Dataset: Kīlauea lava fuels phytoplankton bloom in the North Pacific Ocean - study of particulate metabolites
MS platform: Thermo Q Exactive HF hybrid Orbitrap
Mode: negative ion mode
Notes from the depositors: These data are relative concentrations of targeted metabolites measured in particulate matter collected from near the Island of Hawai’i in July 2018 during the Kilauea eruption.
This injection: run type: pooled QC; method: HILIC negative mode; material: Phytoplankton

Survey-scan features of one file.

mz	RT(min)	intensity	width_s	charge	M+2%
215.9376	9.78	5.8e4	5	-	-
286.7655	9.78	5.4e4	16	-	-
166.9331	9.78	5.4e4	9	-	-
138.0412	9.78	4.6e4	10	-	-
173.0814	9.80	8.1e4	10	-	-
173.8418	9.80	7.6e4	26	-	-
605.5422	9.80	5.9e4	56	-	-
227.8097	9.81	3.5e5	24	-	-
230.8033	9.81	2.1e5	24	-	-
276.9320	9.81	1.2e5	27	-	-
211.9311	9.81	1.0e5	28	-	-
247.0608	9.81	6.3e4	34	-	-
626.1570	9.81	6.0e4	53	-	-
294.8880	9.81	4.0e4	8	-	-
223.8156	9.83	2.6e5	27	-	-
209.9338	9.83	2.5e5	34	-	-
60.9830	9.83	2.4e5	7	-	-
320.7323	9.83	2.1e5	15	-	-
314.9058	9.83	2.0e5	23	-	-
331.9194	9.83	1.2e5	12	-	-
109.0397	9.83	1.1e5	16	-	-
321.7331	9.83	9.5e4	20	-	-
329.9230	9.83	7.4e4	22	-	-
187.8829	9.83	6.9e4	38	-	-
212.9280	9.83	6.5e4	17	-	-
128.8635	9.83	5.9e4	9	-	-
626.1312	9.83	5.6e4	20	-	-
326.8478	9.83	5.4e4	13	-	-
318.7352	9.84	1.9e5	11	-	-
336.8991	9.84	1.6e5	26	-	-
229.8070	9.84	1.5e5	22	-	-
290.8713	9.84	1.1e5	30	-	-
316.7381	9.84	7.9e4	12	-	-
129.0911	9.84	4.9e4	15	-	-
117.0397	9.84	3.6e4	8	-	-
332.9166	9.86	1.3e5	39	-	-
368.8489	9.86	5.4e4	15	-	-
94.9559	9.87	3.2e5	53	-	-
330.9194	9.87	2.8e5	36	-	-
268.7620	9.87	7.9e4	22	-	-
342.8389	9.87	7.0e4	7	-	-
605.5177	9.87	5.5e4	35	-	-
312.8996	9.87	5.4e4	40	-	-
334.7130	9.87	4.2e4	9	-	-
188.8793	9.89	3.1e5	54	-	-
322.7296	9.89	1.7e5	16	-	-
324.7268	9.89	8.9e4	17	-	-
60.9568	9.89	8.6e4	22	-	-
284.7682	9.89	8.4e4	23	-	-
110.9334	9.89	8.1e4	35	-	-
258.9213	9.90	3.2e5	35	-	-
311.9124	9.90	1.2e5	25	-	-
242.7867	9.90	1.0e5	34	-	-
61.0271	9.90	9.0e4	15	-	-
319.7362	9.90	7.7e4	25	-	-
130.5034	9.90	6.0e4	16	-	-
197.9576	9.90	3.6e4	6	-	-
107.0352	9.92	2.4e5	11	-	-
132.0556	9.92	1.7e5	5	-	-
60.9829	9.92	1.5e5	6	-	-
152.9951	9.92	1.1e5	8	-	-
115.9199	9.92	4.4e4	10	-	-
186.8822	9.94	2.1e5	48	-	-
213.9405	9.94	7.6e4	8	-	-
128.5152	9.94	6.4e4	15	-	-
174.9542	9.94	3.8e4	7	-	-
154.9466	9.95	3.2e5	58	-	-
310.8573	9.95	1.9e5	20	1	44
306.8631	9.95	1.8e5	17	-	-
170.9963	9.95	1.8e5	32	-	-
292.8685	9.95	7.7e4	20	-	-
328.8453	9.95	4.4e4	6	-	-
309.8613	9.97	7.2e4	17	-	-
77.9684	9.97	5.0e4	18	-	-
61.0168	9.97	4.7e4	5	-	-
287.9119	9.98	2.3e5	42	-	-
171.0657	9.98	2.2e5	10	-	-
60.9832	9.98	1.8e5	10	-	-
116.9334	9.98	1.3e5	31	-	-
216.9340	9.98	1.2e5	9	-	-
212.8618	9.98	7.7e4	45	-	-
173.9568	9.98	6.6e4	22	-	-
78.9657	9.98	5.0e4	7	-	-
157.0360	9.98	4.9e4	4	-	-
364.8897	10.00	3.4e5	42	-	-
270.8988	10.00	1.1e5	28	-	-
61.0359	10.00	5.6e4	18	-	-
168.8315	10.00	4.7e4	6	-	-
308.8602	10.01	2.7e5	19	-	-
214.0819	10.01	1.1e5	6	-	-
228.9174	10.01	8.1e4	11	-	-
85.0283	10.01	3.6e4	7	-	-
234.9217	10.03	2.2e5	45	-	-
127.0755	10.03	1.2e5	9	-	-
240.7897	10.03	1.2e5	27	-	-
127.0503	10.03	7.7e4	22	-	-
307.8643	10.03	4.6e4	15	-	-
268.9019	10.04	2.0e5	53	-	-
365.8894	10.04	9.5e4	27	-	-
293.8914	10.04	9.1e4	19	-	-
227.7241	10.04	8.5e4	23	-	-
216.8562	10.04	7.3e4	17	-	-
290.9061	10.04	7.0e4	20	-	-
138.0187	10.04	5.1e4	5	-	-
60.9736	10.04	4.9e4	7	-	-
424.8566	10.04	4.6e4	22	-	-
116.9275	10.06	6.5e4	30	-	-
326.8478	10.06	3.7e4	7	-	-
336.7102	10.06	3.7e4	6	-	-
187.0971	10.07	2.6e5	8	-	-
115.0390	10.07	5.8e4	16	-	-
202.8281	10.07	5.7e4	43	-	-
233.9242	10.09	3.4e5	43	1	-
370.8692	10.09	2.2e5	41	1	-
250.9220	10.09	1.1e5	9	-	-
442.8671	10.09	7.9e4	12	-	-
60.9475	10.09	6.6e4	17	-	-
292.8683	10.09	6.5e4	17	-	-
88.0393	10.09	5.4e4	6	-	-
84.0079	10.09	4.2e4	19	-	-
289.9091	10.10	1.1e5	32	-	-
145.0511	10.10	6.2e4	4	-	-
169.9167	10.10	5.1e4	39	-	-
130.9562	10.10	5.0e4	12	-	-
310.9025	10.12	3.1e5	47	-	-
169.0976	10.12	8.3e4	33	-	-
259.9211	10.12	7.6e4	31	-	-
99.9246	10.12	7.3e4	28	-	-
430.8362	10.12	6.7e4	43	-	-
368.8485	10.12	5.1e4	6	-	-
168.9159	10.14	1.8e5	62	-	-
248.9249	10.14	1.0e5	11	-	-
238.7926	10.14	8.2e4	38	-	-
96.9534	10.14	4.8e4	7	-	-
311.1616	10.15	8.8e4	14	-	-
137.9396	10.15	5.1e4	18	-	-
168.8356	10.15	4.0e4	8	-	-
366.8867	10.17	1.9e5	40	-	-
170.9131	10.17	1.6e5	34	-	-
342.0002	10.17	1.3e5	11	-	-
182.0817	10.18	9.1e4	11	-	-
433.9257	10.18	8.2e4	10	-	-
304.0263	10.18	5.7e4	8	-	-
167.0577	10.18	4.9e4	14	-	-
269.9014	10.18	3.6e4	7	-	-
150.0552	10.20	3.4e5	10	-	-
200.0926	10.20	1.2e5	11	-	-
226.0721	10.20	8.4e4	10	-	-
197.9575	10.20	4.9e4	7	-	-
159.0766	10.20	4.8e4	10	-	-
302.0292	10.21	1.2e5	10	-	-
245.0435	10.21	7.7e4	24	-	-
128.5152	10.21	6.1e4	8	-	-
197.8075	10.21	4.5e4	6	-	-
626.1323	10.21	3.7e4	5	-	-
290.9062	10.26	5.5e4	13	-	-
205.8492	10.26	3.4e4	8	-	-
60.9831	10.27	1.3e5	21	-	-
346.8798	10.27	9.9e4	37	-	-
311.9023	10.27	7.3e4	41	-	-
168.0330	10.27	6.6e4	6	-	-
290.0736	10.27	5.5e4	9	-	-
73.0283	10.27	4.9e4	10	-	-
95.9191	10.27	4.7e4	12	-	-
132.9136	10.27	4.4e4	26	-	-
194.8035	10.29	9.9e4	41	-	-
130.5035	10.29	9.4e4	28	-	-
60.8695	10.29	8.7e4	17	-	-
89.0232	10.30	4.6e4	22	-	-
101.0233	10.30	3.6e4	6	-	-
259.9364	10.30	3.3e4	6	-	-
218.0516	10.32	5.6e4	17	-	-
192.8056	10.32	4.9e4	29	-	-
291.0670	10.33	1.8e5	11	-	-
96.9271	10.33	4.2e4	18	-	-
210.0593	10.35	4.9e4	18	-	-
181.0712	10.37	1.4e5	15	-	-
138.0188	10.37	4.3e4	9	-	-
219.0453	10.38	2.8e5	21	-	-
115.9199	10.38	6.2e4	26	-	-
357.9552	10.40	6.3e4	26	-	-
143.0451	10.40	4.3e4	8	-	-
172.8296	10.41	3.8e4	8	-	-
371.8690	10.43	6.2e4	17	-	-
87.0076	10.43	5.8e4	48	-	-
128.7831	10.43	3.9e4	19	-	-
250.9318	10.46	6.7e4	6	-	-
189.8803	10.46	4.8e4	6	-	-
215.0740	10.46	4.6e4	11	-	-
205.1595	10.46	3.5e4	11	-	-
130.5036	10.47	1.0e5	9	-	-
99.0076	10.47	3.8e4	8	-	-
130.7780	10.47	3.4e4	4	-	-
128.5152	10.49	1.0e5	9	-	-
308.8780	10.49	6.5e4	7	-	-
314.7263	10.49	5.4e4	35	-	-
108.9009	10.50	6.5e4	35	-	-
155.0107	10.50	5.4e4	8	-	-
187.0608	10.52	1.6e5	10	-	-
306.8807	10.52	7.7e4	9	-	-
